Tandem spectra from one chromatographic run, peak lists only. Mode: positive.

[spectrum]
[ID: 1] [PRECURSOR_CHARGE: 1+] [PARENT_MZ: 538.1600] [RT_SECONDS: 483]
# mz	Intensity
91.0571	39
93.0539	4
149.0448	30
151.0417	8
167.0554	66
168.0540	8
169.0522	16
223.0635	6
225.0428	9
239.0949	12
241.0911	6
281.0503	9
283.0482	10
299.0616	100
300.0616	44
301.0580	100
344.9763	15
345.9762	9
346.9731	34
359.0280	7
361.0254	13
417.0342	8

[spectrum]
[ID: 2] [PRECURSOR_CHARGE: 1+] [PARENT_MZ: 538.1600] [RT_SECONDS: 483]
# mz	Intensity
281.0598	35
282.0588	18
283.0350	46
417.0240	8
505.0378	100
521.0000	56

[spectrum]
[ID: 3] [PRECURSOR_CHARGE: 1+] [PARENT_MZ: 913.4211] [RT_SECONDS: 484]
# mz	Intensity
91.0578	10
147.1207	40
172.1121	30
184.0422	7
201.0771	4
228.0519	10
231.0581	8
277.9826	4
279.0797	29
283.1446	6
285.0683	4
285.1054	100
296.1140	91
302.1318	29
312.1161	10
313.1411	9
340.1326	4
344.9865	4
410.1925	8
476.2390	7
553.0542	4
630.2706	4

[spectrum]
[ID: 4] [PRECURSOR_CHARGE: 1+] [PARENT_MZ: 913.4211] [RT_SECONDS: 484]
# mz	Intensity
279.0797	4
296.1143	25
313.1415	4
347.7512	4
397.1627	4
410.1935	100
417.6526	4
437.7893	4
476.2402	22
562.8400	4
623.9472	4
668.2402	35
739.3130	81
744.7322	4
788.3715	7
796.3237	4
817.3572	10
818.2413	4
878.3735	44
885.4252	97
893.4611	6
895.4119	15

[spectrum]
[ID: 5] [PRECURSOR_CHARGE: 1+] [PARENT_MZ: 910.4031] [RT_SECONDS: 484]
# mz	Intensity
86.0964	4
91.0579	10
147.1207	35
170.0964	3
172.1120	32
184.0426	22
201.0774	4
211.0172	3
225.0331	7
231.0585	10
267.0950	6
279.0796	29
283.1443	4
285.1055	100
293.0953	99
302.1320	23
310.1219	11
312.1168	6
362.0629	4
407.1747	7
441.1958	5
476.2392	5

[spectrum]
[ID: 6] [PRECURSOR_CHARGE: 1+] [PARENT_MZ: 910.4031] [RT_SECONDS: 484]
# mz	Intensity
261.0473	5
285.0721	3
293.0710	15
310.0982	5
407.1711	72
476.2403	20
665.1989	31
736.2756	66
746.2413	4
785.3402	5
814.3030	11
875.3190	47
882.3738	100
892.3114	11

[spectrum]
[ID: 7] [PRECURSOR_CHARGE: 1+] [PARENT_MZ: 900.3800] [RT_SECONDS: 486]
# mz	Intensity
427.1803	4
428.1831	4
541.2593	7
542.2626	11
543.2617	7
569.2531	5
570.2568	7
571.2571	6
774.3290	4
775.3293	6
776.3275	4
871.3820	48
872.3817	100
873.3815	72
882.3649	4

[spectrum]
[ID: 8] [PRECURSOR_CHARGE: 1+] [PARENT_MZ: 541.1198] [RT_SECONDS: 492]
# mz	Intensity
51.9976	1
96.9186	1
103.0255	1
106.9808	1
138.0646	1
194.2251	1
205.1298	2
206.9325	1
266.2931	1
322.3846	1
326.7421	1
334.9865	1
339.9784	1
360.1005	1
361.1050	4
381.8681	1
428.1522	1
428.1835	3
462.2564	1
490.7967	1
538.0215	2
541.1206	100

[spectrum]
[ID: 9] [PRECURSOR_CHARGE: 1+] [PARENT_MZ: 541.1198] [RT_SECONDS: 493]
# mz	Intensity
281.0616	6
282.0393	13
283.0458	31
284.0356	35
285.0514	19
286.0367	11
419.0558	3
420.0287	5
427.1721	47
444.1868	11
507.1633	15
508.0956	100
522.4581	3
523.4247	16
524.1362	55

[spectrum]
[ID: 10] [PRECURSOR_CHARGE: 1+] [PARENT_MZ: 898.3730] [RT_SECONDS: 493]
# mz	Intensity
277.1805	8
300.3075	8
305.3600	8
309.1180	9
409.4898	8
429.1567	16
432.1919	9
465.4256	8
486.4494	8
517.3124	7
553.2146	8
638.0203	8
664.7129	8
720.5803	9
804.7403	8
850.3335	8
866.1373	9
866.9031	10
883.7098	8
896.7690	100

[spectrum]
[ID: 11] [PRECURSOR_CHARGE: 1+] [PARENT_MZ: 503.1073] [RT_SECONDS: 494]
# mz	Intensity
221.0560	8
264.9658	4
281.0167	100
298.9518	5
340.9807	17
414.9899	50

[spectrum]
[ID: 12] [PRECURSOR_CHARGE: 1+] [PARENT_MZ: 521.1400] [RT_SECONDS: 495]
# mz	Intensity
268.2762	10
281.0329	51
282.1611	45
283.0495	71
298.9484	3
301.0133	4
343.0149	7
380.3899	5
394.3714	4
416.0743	4
417.0319	22
502.5584	4
503.4131	5
505.0305	100

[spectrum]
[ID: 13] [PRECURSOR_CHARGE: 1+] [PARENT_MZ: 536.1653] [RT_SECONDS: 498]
# mz	Intensity
162.9914	6
207.1822	5
214.1531	6
236.1344	6
236.7340	5
239.1268	6
253.7609	6
254.9368	6
257.0499	5
257.0623	5
261.2070	6
281.0513	13
299.0616	100
318.6857	6
320.2559	98
503.1070	81
518.3839	6
518.9365	6
519.1392	44
519.9388	21
520.9368	9
521.1783	5

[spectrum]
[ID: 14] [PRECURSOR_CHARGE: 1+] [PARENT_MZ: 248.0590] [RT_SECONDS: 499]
# mz	Intensity
77.9670	3
119.0219	3
123.9363	4
126.8581	3
142.0158	4
146.9235	3
158.0049	3
163.1393	3
189.0990	3
204.2296	3
208.0192	3
210.0035	3
221.0115	6
222.0105	14
225.0428	100
227.0221	22
229.0013	19
230.0006	29
239.9680	8
240.0214	5
241.9462	3
248.0615	3

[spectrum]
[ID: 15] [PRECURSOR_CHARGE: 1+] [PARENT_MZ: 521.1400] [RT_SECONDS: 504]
# mz	Intensity
268.2939	13
281.0324	51
282.1564	47
283.0486	76
301.0357	4
343.0049	5
380.4111	4
394.4616	4
396.4135	3
417.0237	21
502.5384	3
503.4432	5
505.0173	100
505.7000	4

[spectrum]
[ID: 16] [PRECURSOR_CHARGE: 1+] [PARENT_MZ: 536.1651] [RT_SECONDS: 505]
# mz	Intensity
135.8732	5
162.2020	3
211.0090	4
222.2552	4
259.9077	4
272.0908	4
281.0507	14
289.9710	4
299.0617	100
326.2602	4
350.7709	6
357.0428	4
381.3924	4
414.9888	4
415.0371	10
436.2905	4
480.8017	4
495.2718	4
503.1079	94
519.1388	70
519.9406	7
532.1694	4

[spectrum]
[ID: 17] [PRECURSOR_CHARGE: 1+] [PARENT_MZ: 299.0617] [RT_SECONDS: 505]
# mz	Intensity
187.1356	3
199.1277	3
236.2412	6
239.2530	3
243.0500	3
246.1875	17
253.1633	6
255.1390	9
257.2105	7
263.2296	5
264.2395	55
267.1566	4
270.9531	5
281.2457	58
282.2485	100
283.0519	78

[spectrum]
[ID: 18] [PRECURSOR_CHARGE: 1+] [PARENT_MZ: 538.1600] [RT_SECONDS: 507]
# mz	Intensity
91.0572	40
149.0449	30
151.0417	9
167.0555	65
168.0542	9
169.0524	16
223.0639	7
225.0430	10
239.0951	12
241.0914	7
281.0509	9
283.0482	10
299.0618	98
300.0619	46
301.0583	100
344.9764	16
345.9762	13
346.9733	31
359.0286	5
360.0286	5
361.0253	13
417.0339	6

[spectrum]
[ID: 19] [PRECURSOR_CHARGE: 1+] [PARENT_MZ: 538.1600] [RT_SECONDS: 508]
# mz	Intensity
281.0510	12
282.0510	6
283.0485	10
299.0621	65
300.0621	35
301.0585	61
361.0255	4
415.0367	4
416.0375	6
417.0344	16
504.1086	14
505.1062	100
506.1058	4
520.1397	5
521.1376	48

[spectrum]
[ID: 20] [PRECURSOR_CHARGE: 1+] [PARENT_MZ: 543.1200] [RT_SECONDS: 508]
# mz	Intensity
282.0908	5
283.0355	10
284.0209	20
285.0189	19
286.0701	22
287.1539	7
420.1352	4
422.1247	5
429.2300	8
444.3057	4
483.0773	6
485.0198	4
499.3791	16
501.3454	4
507.3082	6
508.7113	9
510.0467	100
511.2836	8
515.4594	9
524.5150	13
525.8181	99
526.8290	15

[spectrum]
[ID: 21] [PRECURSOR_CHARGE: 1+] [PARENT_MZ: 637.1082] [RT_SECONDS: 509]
# mz	Intensity
67.8791	5
70.0458	5
99.0504	5
103.1382	5
104.0553	5
155.9946	5
163.0567	5
177.8618	5
196.0189	6
203.8542	5
292.9558	6
302.1698	6
305.0045	5
414.2612	6
441.0921	5
441.9523	5
477.4300	5
531.5789	5
589.9061	6
603.8719	6
619.0946	18
637.1082	100

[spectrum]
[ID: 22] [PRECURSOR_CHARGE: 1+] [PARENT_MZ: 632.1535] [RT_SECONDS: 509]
# mz	Intensity
318.3210	8
320.2222	5
334.2888	7
336.3070	3
341.1089	5
351.2923	3
355.0768	5
357.0829	5
371.1251	13
415.0486	4
431.0847	7
489.4164	4
504.4269	4
505.1362	8
563.0964	6
579.0666	100
595.9213	4
596.9622	16
600.0461	4
614.4733	5
615.9299	9

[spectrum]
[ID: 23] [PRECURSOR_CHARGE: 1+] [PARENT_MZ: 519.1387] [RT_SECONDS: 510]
# mz	Intensity
239.0948	4
281.0506	15
283.0303	4
299.0618	100
359.0285	5
415.0368	18
503.1076	58

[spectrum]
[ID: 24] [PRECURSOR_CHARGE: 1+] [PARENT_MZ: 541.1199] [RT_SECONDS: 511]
# mz	Intensity
280.9880	5
282.0171	11
283.0228	25
284.0117	34
285.0229	16
286.0214	11
420.0395	5
427.1959	8
507.1163	12
508.0612	100
523.3267	9
524.1038	53

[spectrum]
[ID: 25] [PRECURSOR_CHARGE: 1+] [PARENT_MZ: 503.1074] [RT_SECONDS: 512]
# mz	Intensity
239.0950	7
281.0511	16
283.0298	4
299.0619	100
359.0285	17
415.0367	46

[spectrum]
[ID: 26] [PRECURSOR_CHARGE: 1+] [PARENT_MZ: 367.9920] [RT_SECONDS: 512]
# mz	Intensity
51.0255	21
51.9813	15
61.0527	15
71.0521	15
80.0223	16
81.0697	32
85.9276	15
101.0089	16
104.9714	15
152.0198	15
154.0633	17
244.7926	16
255.1077	16
260.1342	17
261.9272	16
323.3166	17
333.8414	16
344.9766	100
351.1695	17
355.3002	16
359.1259	16

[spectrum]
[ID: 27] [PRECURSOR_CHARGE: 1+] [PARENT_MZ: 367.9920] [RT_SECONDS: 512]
# mz	Intensity
153.8436	4
211.1785	8
212.1159	5
225.1505	6
226.2152	19
228.2452	35
235.0529	6
241.3043	5
242.2705	15
280.1628	6
306.3137	8
309.1917	7
312.2023	5
322.2788	7
326.2984	5
327.0052	29
332.3157	11
333.2761	25
340.3101	9
344.9925	4
350.2367	97
351.2621	100

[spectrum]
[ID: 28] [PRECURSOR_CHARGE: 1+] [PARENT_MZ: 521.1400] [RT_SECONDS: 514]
# mz	Intensity
264.2688	6
268.3001	64
269.3033	12
282.2793	100
283.2828	14
299.0616	5
301.0583	5
318.2405	5
320.2566	11
333.2396	4
362.2303	7
366.3730	4
378.3726	6
380.3897	11
394.3680	12
394.4054	5
396.3836	10
400.9840	5
416.9794	8
502.4989	9
505.1057	14
512.8035	4

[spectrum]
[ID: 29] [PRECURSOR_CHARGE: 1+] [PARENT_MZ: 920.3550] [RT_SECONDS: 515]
# mz	Intensity
65.0681	5
186.9305	5
205.8173	7
240.2147	5
288.7604	5
324.1143	5
466.1861	5
561.2233	13
562.2297	6
563.2409	100
564.2443	53
565.2427	10
654.1289	5
711.2133	5
755.8964	5
866.9321	5
892.3611	82
893.2841	5
893.3643	100
894.3569	14
913.7352	5
920.3551	73

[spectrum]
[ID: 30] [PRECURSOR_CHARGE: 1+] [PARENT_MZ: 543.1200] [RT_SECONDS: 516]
# mz	Intensity
528.0949	1
543.1185	100

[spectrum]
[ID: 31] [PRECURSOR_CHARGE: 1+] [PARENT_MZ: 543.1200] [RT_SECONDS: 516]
# mz	Intensity
283.0054	16
284.0169	24
284.9876	29
286.0201	26
287.0499	10
288.1650	8
303.1226	5
403.3063	6
416.4089	3
429.1482	5
485.3201	4
497.2610	6
499.2527	6
507.4286	4
509.0028	22
510.0328	100
511.1844	6
515.2972	5
524.5094	13
525.4795	46
526.1523	47
526.8286	4

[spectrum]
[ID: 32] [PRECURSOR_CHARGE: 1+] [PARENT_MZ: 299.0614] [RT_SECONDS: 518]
# mz	Intensity
183.1478	6
185.0672	5
187.1694	12
194.9330	10
197.1190	6
199.0658	14
215.1164	9
225.1275	8
239.2417	8
243.1265	6
253.0905	22
254.2027	8
255.0600	33
257.1908	28
258.2365	8
263.2303	9
264.2076	29
271.2030	21
281.1769	100
282.2054	92
283.0109	90
283.9656	6

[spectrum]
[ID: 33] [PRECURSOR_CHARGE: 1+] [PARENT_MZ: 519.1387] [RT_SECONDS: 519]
# mz	Intensity
91.0571	26
149.0448	19
167.0554	44
225.0429	9
238.1412	5
239.0948	8
239.1447	4
281.0502	11
283.0303	9
299.0615	100
344.9761	26
359.0285	7

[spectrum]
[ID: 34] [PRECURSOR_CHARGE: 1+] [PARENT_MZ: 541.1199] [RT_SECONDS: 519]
# mz	Intensity
281.0184	6
282.0113	10
283.0194	25
284.0030	32
285.0104	18
286.0201	10
419.9992	5
506.9666	11
508.0534	100
523.0466	9
524.0570	61

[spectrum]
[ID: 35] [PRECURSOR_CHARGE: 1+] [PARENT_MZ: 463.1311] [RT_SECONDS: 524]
# mz	Intensity
66.0930	57
68.9967	58
94.0436	56
144.8529	58
144.9058	58
149.9886	56
153.8050	55
170.1933	62
247.7197	58
248.9770	100
282.0736	59
298.2157	57
331.1157	67
354.0270	55
382.3040	65
424.0143	59
446.9238	55

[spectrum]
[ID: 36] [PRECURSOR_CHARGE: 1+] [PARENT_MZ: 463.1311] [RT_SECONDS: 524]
# mz	Intensity
115.1210	63
131.1550	61
143.9019	62
157.8909	62
169.8576	66
172.2177	71
174.9393	76
182.1642	63
217.9526	69
253.7544	81
260.9868	70
261.0698	65
262.9738	71
266.3302	64
278.9998	67
287.2385	62
329.4072	68
335.8429	66
335.9825	63
371.9438	100
417.7864	69
439.4431	79

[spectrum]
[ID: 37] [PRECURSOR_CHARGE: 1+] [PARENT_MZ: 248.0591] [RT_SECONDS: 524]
# mz	Intensity
206.9974	100
208.9778	10
224.9940	14

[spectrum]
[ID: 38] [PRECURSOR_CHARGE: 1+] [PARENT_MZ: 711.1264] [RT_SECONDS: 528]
# mz	Intensity
693.1165	100

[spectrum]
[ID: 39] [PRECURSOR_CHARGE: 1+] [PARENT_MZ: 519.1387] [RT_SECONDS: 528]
# mz	Intensity
91.0572	24
149.0450	16
167.0555	45
225.0430	8
239.0949	8
281.0502	10
283.0303	10
299.0617	100
344.9763	27
359.0282	7

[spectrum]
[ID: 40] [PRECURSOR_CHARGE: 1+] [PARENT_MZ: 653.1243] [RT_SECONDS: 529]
# mz	Intensity
221.0197	13
281.0133	12
326.9172	12
340.9827	5
414.9965	73
460.9154	18
474.9646	33
548.9756	70
549.5872	4
636.9958	100

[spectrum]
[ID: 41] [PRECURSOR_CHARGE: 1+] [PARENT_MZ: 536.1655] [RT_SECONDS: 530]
# mz	Intensity
239.0954	3
281.0507	17
299.0620	100
415.0371	10
503.1079	91
519.1391	58
519.9391	10
520.9391	3

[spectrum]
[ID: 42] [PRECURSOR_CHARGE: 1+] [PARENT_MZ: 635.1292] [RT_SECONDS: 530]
# mz	Intensity
86.8750	10
88.9753	7
120.9135	7
128.0687	6
140.1380	7
146.0143	7
169.1499	6
184.9441	6
196.0111	6
200.1762	6
202.8544	6
237.0198	7
275.0201	6
275.1068	7
320.2565	29
328.8502	7
340.9993	6
535.7828	7
565.7556	7
597.2463	6
617.1161	14
635.1290	100

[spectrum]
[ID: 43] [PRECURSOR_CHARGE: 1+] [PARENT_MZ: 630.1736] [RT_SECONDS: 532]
# mz	Intensity
108.0554	7
184.9679	6
194.1150	10
211.1023	6
294.1743	7
316.2241	11
318.2397	36
319.2243	15
320.2553	29
326.9788	6
332.2196	63
333.2039	58
333.2223	8
334.2352	100
335.2184	11
347.1134	7
348.2145	14
426.1743	7
505.5558	6
573.1756	7
589.6142	8
607.5291	7

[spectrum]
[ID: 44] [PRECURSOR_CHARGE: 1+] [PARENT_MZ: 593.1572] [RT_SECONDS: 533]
# mz	Intensity
266.9557	9
277.1553	9
278.1415	6
280.2716	12
281.2687	12
295.1572	21
296.2194	25
324.9510	8
335.2485	9
355.0041	57
371.1001	6
447.3571	11
463.3547	9
481.2632	100
489.1371	6
505.4286	9
548.9850	13
561.2400	13
575.4471	40
576.8990	32
577.7615	7
578.7640	8

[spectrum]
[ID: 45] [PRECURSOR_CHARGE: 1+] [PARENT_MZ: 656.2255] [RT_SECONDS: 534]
# mz	Intensity
170.0741	4
176.9490	3
199.0495	3
215.7846	4
225.9365	4
239.9939	4
276.7917	4
320.1380	4
335.2015	4
336.9563	4
359.0175	6
371.2962	4
493.1598	5
567.4259	5
638.8693	21
639.8712	100
640.8701	45
641.8700	23

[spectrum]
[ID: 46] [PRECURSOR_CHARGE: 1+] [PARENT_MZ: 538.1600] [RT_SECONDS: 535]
# mz	Intensity
91.0571	36
149.0448	26
151.0416	7
167.0554	58
168.0541	8
169.0522	17
223.0635	5
225.0429	8
227.0391	4
239.0948	12
241.0910	6
281.0505	10
283.0475	10
299.0615	88
300.0617	40
301.0580	100
344.9762	15
345.9762	11
346.9730	33
359.0280	7
361.0251	15
417.0334	7

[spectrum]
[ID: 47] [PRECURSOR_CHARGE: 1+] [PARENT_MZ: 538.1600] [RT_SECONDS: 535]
# mz	Intensity
281.0760	34
282.0731	17
283.0450	44
417.0416	7
505.0517	100
520.4895	9
521.1218	49

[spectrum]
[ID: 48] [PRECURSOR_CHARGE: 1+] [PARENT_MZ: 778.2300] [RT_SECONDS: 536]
# mz	Intensity
266.9476	15
281.0020	69
282.0048	31
282.9973	37
340.9833	29
341.9958	16
342.9825	22
355.0173	32
356.0416	19
357.0207	29
371.0528	30
372.0624	17
373.0506	27
429.0353	35
430.0556	25
431.0488	54
445.0335	18
447.0662	29
503.0878	41
504.0975	35
505.0503	100
742.9287	37

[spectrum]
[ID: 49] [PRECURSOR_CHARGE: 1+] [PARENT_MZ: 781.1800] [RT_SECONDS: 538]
# mz	Intensity
280.9897	50
282.0029	56
282.9886	100
283.9763	49
343.9672	35
356.9970	62
358.0231	40
373.0333	52
374.0421	52
431.0562	53
432.0388	69
433.0179	45
448.1048	37
505.0841	47
506.0396	79
507.0582	79
508.0576	82
559.0809	88
745.3816	32
746.0837	70
763.1086	41
765.0814	57

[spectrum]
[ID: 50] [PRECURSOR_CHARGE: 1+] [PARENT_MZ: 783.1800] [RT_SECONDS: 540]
# mz	Intensity
76.0386	3
89.8968	3
108.0369	4
134.1083	3
134.1494	3
226.1307	3
241.1750	3
249.8702	3
260.1544	3
272.9489	3
334.2361	6
370.0246	3
471.3568	15
473.3701	8
490.7820	6
491.9337	3
494.0678	3
617.8005	3
754.5818	3
769.5220	3
781.1832	17
783.1855	100

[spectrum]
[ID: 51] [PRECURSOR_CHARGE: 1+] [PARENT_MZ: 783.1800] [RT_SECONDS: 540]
# mz	Intensity
290.3351	9
471.3546	36
472.3574	9
473.3691	15
485.1118	18
542.1187	16
543.1188	10
559.1323	34
560.1321	50
561.1300	50
562.1281	20
618.6459	10
619.0989	9
636.4799	9
764.1777	10
765.1171	9
765.1726	17
766.1604	15
767.1328	100
768.1351	24
770.1078	15
770.1627	16

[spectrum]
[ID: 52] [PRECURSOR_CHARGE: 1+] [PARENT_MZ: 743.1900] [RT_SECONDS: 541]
# mz	Intensity
202.8123	6
220.9322	6
295.0237	6
318.2403	13
346.2356	24
418.9937	7
445.3031	12
445.3404	6
453.5063	6
468.0410	6
473.3339	8
534.9687	24
542.9670	6
550.9648	10
582.6523	8
608.9860	12
639.0368	28
646.2763	9
653.0272	7
654.9033	100
711.0540	46
725.0701	15

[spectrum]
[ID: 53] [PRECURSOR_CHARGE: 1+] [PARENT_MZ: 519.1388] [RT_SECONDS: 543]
# mz	Intensity
91.0570	21
149.0447	18
167.0553	39
223.0633	3
225.0420	5
239.0948	8
281.0501	10
283.0298	7
299.0614	100
344.9761	23
359.0287	7

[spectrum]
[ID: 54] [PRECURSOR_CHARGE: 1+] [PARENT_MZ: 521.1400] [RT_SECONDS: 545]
# mz	Intensity
268.3000	13
282.2792	100
283.2828	13

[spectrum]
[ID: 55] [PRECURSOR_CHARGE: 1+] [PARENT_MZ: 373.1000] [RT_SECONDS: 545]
# mz	Intensity
73.0466	9
91.0571	100
92.0566	9
92.0605	4
93.0362	3
93.0539	20
114.0731	7
167.0554	4
268.9777	5
270.9747	19
285.0096	13
286.0096	9
287.0061	50
288.9852	6
299.0620	4
301.0580	16
303.0197	6
304.0207	3
305.0165	21
357.0664	5

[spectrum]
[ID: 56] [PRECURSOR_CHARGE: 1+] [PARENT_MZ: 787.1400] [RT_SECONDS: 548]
# mz	Intensity
84.9719	7
91.0574	23
106.1466	6
136.9397	7
147.8280	6
161.9613	6
167.0560	13
168.0545	6
194.2251	7
211.0692	7
229.9202	7
246.9834	6
274.3035	6
312.8372	6
323.3481	7
367.3518	7
403.1685	8
503.8018	7
731.7866	7
769.1351	12
785.1376	10
787.1447	100

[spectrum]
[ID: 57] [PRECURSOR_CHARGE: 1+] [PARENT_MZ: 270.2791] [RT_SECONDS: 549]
# mz	Intensity
83.1077	9
88.0350	78
93.0814	6
95.1226	6
97.0525	9
100.1065	10
102.0420	100
107.0423	6
111.1082	9
116.0534	47
121.1098	9
130.1378	23
135.0964	8
144.1281	24
158.0910	20
172.1371	25
186.1584	31
200.1646	30
214.1764	27
228.1947	16
253.1790	10
253.9676	45

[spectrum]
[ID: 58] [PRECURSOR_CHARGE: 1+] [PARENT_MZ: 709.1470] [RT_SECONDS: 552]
# mz	Intensity
619.0264	15
677.0593	4
691.0768	100
691.7127	8
692.9723	6

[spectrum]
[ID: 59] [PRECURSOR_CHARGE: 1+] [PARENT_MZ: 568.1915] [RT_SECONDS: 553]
# mz	Intensity
207.0461	8
223.1186	9
281.0341	11
317.2714	8
341.2913	10
355.0472	87
371.0332	100
385.0898	21
463.9218	7
480.0298	15
512.2424	14
519.0958	15
521.8940	66
523.8606	8
532.4321	17
533.3179	8
536.0408	29
538.0272	14
548.7606	7
550.3204	48
551.2219	21
552.0094	22

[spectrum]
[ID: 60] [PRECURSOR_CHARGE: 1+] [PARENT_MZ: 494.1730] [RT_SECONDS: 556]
# mz	Intensity
254.0863	4
256.2704	42
283.2979	5
298.2226	5
320.3288	15
350.2726	6
364.0898	10
390.3311	37
404.9477	10
406.0175	10
436.3306	10
438.3657	9
445.1399	27
448.3806	8
449.4640	22
450.3531	8
458.4125	12
462.4265	39
464.0547	15
476.4580	100
477.3494	21
478.9937	5

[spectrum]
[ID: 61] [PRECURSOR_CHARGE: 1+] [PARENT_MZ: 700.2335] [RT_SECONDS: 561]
# mz	Intensity
206.9820	5
223.0026	9
250.9502	8
266.9700	31
281.0152	24
297.0403	6
324.9605	6
340.9957	51
355.0373	88
371.0485	94
429.0690	54
445.0462	100
503.0359	9
519.0188	12

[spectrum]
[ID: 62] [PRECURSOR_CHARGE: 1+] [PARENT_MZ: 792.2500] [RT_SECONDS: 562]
# mz	Intensity
234.2116	8
236.7766	8
241.0113	7
260.8726	8
269.8118	9
292.2995	10
337.0599	7
356.9266	8
377.1938	7
438.9374	8
506.6562	8
512.8528	12
573.7411	8
574.0958	9
642.8482	10
690.3803	8
749.5201	8
749.6223	8
774.8553	61
775.8558	100
776.8533	38
790.7064	38

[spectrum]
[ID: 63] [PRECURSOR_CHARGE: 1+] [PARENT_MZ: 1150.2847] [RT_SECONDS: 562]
# mz	Intensity
341.0041	36
355.0651	60
371.0527	40
400.9466	80
415.0215	98
429.0706	69
445.0878	35
460.9499	53
474.9878	60
489.0872	80
549.0176	36
563.0441	100
637.1443	94
653.0292	91
711.0353	27
727.1201	70
1045.8599	30
1060.0287	48
1117.9508	77
1119.7665	30
1132.0933	100
1133.9507	59

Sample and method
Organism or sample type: Cyanobacteria
Instrument: LTQ Orbitrap Elite
Preparation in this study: LTQ Orbitrap Elite, high-resolution Orbitrap readout; targeted and DDA MS2 and MS3 with HCD and CID fragmentation.
Material: toronamide
Method: MS2 CID and HCD
Run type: standard
Project: Toronamide high-resolution MS2 and MS3
